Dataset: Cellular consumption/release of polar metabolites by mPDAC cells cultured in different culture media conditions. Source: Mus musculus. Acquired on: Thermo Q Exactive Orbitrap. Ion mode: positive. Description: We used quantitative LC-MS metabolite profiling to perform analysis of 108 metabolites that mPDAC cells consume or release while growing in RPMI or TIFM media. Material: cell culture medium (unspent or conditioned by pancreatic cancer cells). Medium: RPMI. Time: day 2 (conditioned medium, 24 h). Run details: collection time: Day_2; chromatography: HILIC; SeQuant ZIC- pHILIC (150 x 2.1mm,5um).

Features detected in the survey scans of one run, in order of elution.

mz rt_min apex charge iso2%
156.114 9.99 3.2e5 - -
224.309 9.99 2.6e5 - -
753.797 9.99 2.4e5 - -
178.123 9.99 2.2e5 - -
164.121 10.01 3.7e5 - -
134.058 10.01 2.6e5 - -
79.115 10.01 1.8e5 - -
261.080 10.03 4.7e5 - -
407.045 10.03 3.2e5 - -
411.080 10.03 3.0e5 - -
132.102 10.03 2.3e5 - -
174.088 10.03 2.3e5 - -
147.116 10.03 2.3e5 - -
290.086 10.03 2.0e5 - -
539.101 10.03 1.8e5 - -
156.047 10.03 1.6e5 - -
112.087 10.03 1.2e5 - -
74.229 10.03 1.0e5 - -
318.130 10.05 2.4e5 - -
116.035 10.05 2.4e5 - -
165.105 10.05 2.3e5 - -
391.285 10.05 2.1e5 - -
173.137 10.05 1.7e5 - -
159.057 10.07 3.0e5 - -
115.088 10.07 1.8e5 - -
209.171 10.07 1.5e5 - -
314.147 10.07 1.4e5 - -
176.103 10.09 5.3e5 - -
196.092 10.09 2.5e5 - -
110.072 10.09 1.6e5 - -
192.035 10.09 1.3e5 - -
342.140 10.09 1.3e5 - -
172.990 10.11 5.7e5 - -
186.107 10.11 3.4e5 - -
185.129 10.11 2.0e5 - -
143.082 10.11 1.7e5 - -
233.125 10.11 1.5e5 - -
160.097 10.11 1.4e5 - -
171.017 10.11 1.3e5 - -
173.081 10.11 8.9e4 - -
